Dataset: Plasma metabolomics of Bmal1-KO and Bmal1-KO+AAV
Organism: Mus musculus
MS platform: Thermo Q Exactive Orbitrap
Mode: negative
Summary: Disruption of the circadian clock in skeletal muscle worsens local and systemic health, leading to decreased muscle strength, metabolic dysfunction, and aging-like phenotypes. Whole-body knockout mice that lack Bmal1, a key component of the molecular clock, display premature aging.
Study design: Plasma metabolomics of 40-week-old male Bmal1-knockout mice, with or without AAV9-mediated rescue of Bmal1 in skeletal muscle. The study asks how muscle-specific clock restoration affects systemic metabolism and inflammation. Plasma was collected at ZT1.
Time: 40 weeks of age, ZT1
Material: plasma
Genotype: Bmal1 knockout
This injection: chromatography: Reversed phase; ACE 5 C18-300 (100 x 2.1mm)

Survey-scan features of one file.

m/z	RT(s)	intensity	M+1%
475.100	497	2.0e5	39
281.054	497	1.6e5	-
327.059	497	1.3e5	12
286.089	497	1.1e5	-
360.069	497	5.7e5	19
341.960	497	2.0e5	-
573.078	497	2.0e5	29
185.027	497	1.6e5	-
162.055	497	1.2e5	-
210.994	497	1.1e5	-
330.079	497	1.1e5	-
295.963	497	1.1e5	-
281.040	497	1.0e5	-
387.165	497	1.0e5	-
80.964	497	9.8e4	-
356.098	497	6.1e5	17
283.069	497	1.7e5	-
158.082	498	5.2e5	7
179.034	498	1.3e5	-
181.054	498	1.3e5	-
211.676	498	9.6e4	-
296.979	498	2.3e5	8
385.113	498	2.0e5	22
203.092	498	1.2e5	11
217.107	498	1.1e5	-
304.122	498	2.2e5	17
280.973	498	1.1e5	-
267.992	499	1.3e5	-
153.019	499	5.9e5	8
317.033	499	5.6e5	15
256.065	499	1.0e5	15
224.001	500	1.3e5	-
317.123	500	5.9e5	15
239.997	500	4.5e5	11
340.994	500	1.4e5	15
234.038	501	2.0e5	9
122.061	501	1.8e5	7
269.100	501	5.0e5	12
214.108	501	1.2e5	11
246.038	502	1.3e5	14
229.144	502	3.3e5	12
433.113	502	2.5e5	24
222.026	502	1.6e5	7
287.186	502	1.4e5	14
297.061	502	1.1e5	18
174.023	502	1.1e5	-
190.051	503	5.7e5	10
307.139	503	3.4e5	13
233.006	503	2.9e5	10
220.061	503	1.3e5	13
258.038	503	1.1e5	13
152.035	503	9.6e4	-
301.038	503	3.2e5	14
295.129	503	7.7e5	16
145.087	504	2.1e5	-
232.117	505	1.3e5	20
215.092	505	9.9e4	12
185.027	505	1.1e5	-
186.113	505	4.3e5	9
213.963	505	1.7e5	9
257.102	505	1.3e5	11
130.087	506	7.0e5	6
308.072	506	2.8e5	11
367.184	506	1.7e5	14
230.056	506	1.6e5	10
284.111	506	1.3e5	12
217.054	506	1.2e5	9
423.151	507	1.3e5	23
242.996	507	1.1e5	-
190.051	507	2.1e5	11
74.024	507	1.2e5	-
245.012	507	7.8e5	10
206.028	508	1.5e5	13
157.087	508	1.1e5	10
371.134	508	3.7e5	21
74.024	508	1.7e5	-
328.041	508	1.6e5	11
250.025	508	1.1e5	11
126.092	509	1.6e5	8
243.123	509	1.1e5	14
332.125	509	6.5e5	18
272.057	509	2.9e5	11
250.071	509	1.5e5	-
251.066	509	9.4e4	12
211.024	509	3.1e5	12
249.041	509	1.3e5	8
182.082	510	5.1e5	10
252.085	510	1.6e5	11
116.050	511	2.9e5	-
172.040	511	2.5e5	13
284.017	511	1.0e5	14
269.012	511	3.9e5	-
180.899	511	3.9e5	-
136.910	511	1.9e5	-
219.027	511	1.1e5	10
144.045	511	3.5e5	-
151.040	511	2.6e5	7
102.956	511	2.5e5	-
102.948	511	1.5e5	-
107.050	511	1.4e5	-
190.051	511	1.4e5	11
258.915	511	1.3e5	-
215.067	511	1.2e5	-
343.994	511	1.1e5	-
128.959	511	1.1e5	-
104.953	511	1.0e5	-
195.051	511	9.8e4	-
172.991	511	9.5e4	-
270.006	512	1.9e5	16
370.068	512	1.2e5	17
495.118	512	6.2e5	24
348.086	512	3.1e5	14
168.989	512	1.0e5	-
242.139	512	5.6e5	13
249.051	512	2.5e5	11
311.020	512	1.7e5	-
160.040	513	1.8e5	-
317.033	513	1.2e5	12
231.027	513	1.4e5	11
225.113	514	1.2e5	14
127.076	514	2.3e5	7
215.128	514	1.7e5	11
193.048	514	1.4e5	9
159.066	514	7.8e5	8
257.103	514	3.0e5	13
240.085	515	1.0e5	10
273.087	515	9.6e4	20
277.082	515	1.6e5	14
170.082	515	1.4e5	-
204.069	515	8.4e5	9
153.019	516	4.9e5	8
160.842	516	5.6e5	-
162.839	516	5.1e5	-
126.881	516	2.2e5	-
172.868	516	2.0e5	-
164.836	516	1.7e5	-
180.973	516	3.3e5	-
180.899	516	3.2e5	-
170.871	516	3.1e5	-
185.082	516	1.8e5	10
136.910	516	1.7e5	-
102.948	516	9.9e4	-
258.915	516	9.9e4	-
182.896	516	9.6e4	-
217.108	517	2.7e5	12
218.996	517	3.2e5	9
132.049	517	1.6e5	7
270.095	517	1.4e5	11
309.101	518	1.7e5	13
258.038	518	2.2e5	13
251.067	518	2.0e5	11
183.066	519	1.1e5	8
248.960	519	2.1e5	-
351.053	520	1.7e5	18
125.061	520	1.3e5	10
430.207	520	5.2e5	21
157.012	520	3.7e5	-
429.081	520	3.6e5	23
169.050	521	4.0e5	7
233.043	521	1.6e5	12
267.044	521	1.6e5	11
267.098	521	1.4e5	11
223.054	521	1.2e5	-
125.006	521	1.2e5	-
177.019	521	1.1e5	6
168.996	521	1.1e5	-
240.085	522	3.9e5	13
322.051	522	6.1e5	12
316.033	522	1.7e5	-
159.102	522	1.1e5	-
115.003	522	8.1e5	-
114.019	522	5.2e5	5
509.136	522	1.6e5	29
71.013	522	1.4e5	-
427.169	522	1.1e5	12
442.078	522	3.1e5	19
232.447	522	1.1e5	-
390.039	522	1.0e5	-
231.712	522	1.0e5	-
366.118	522	3.9e5	17
290.041	522	2.1e5	16
296.992	523	2.0e5	15
397.002	523	1.4e5	13
79.956	523	1.1e5	-
254.994	523	4.1e5	-
351.069	523	3.2e5	18
322.981	523	1.4e5	11
299.020	523	1.0e5	-
295.129	524	1.8e5	12
255.991	524	1.0e5	-
263.052	524	1.5e5	15
287.014	525	1.4e5	11
325.069	525	1.3e5	17
236.017	525	1.1e5	7
293.015	525	9.9e4	11
219.027	525	4.4e5	11
195.063	525	3.9e5	9
127.049	526	2.6e5	-
175.097	526	2.2e5	8
251.059	526	2.0e5	11
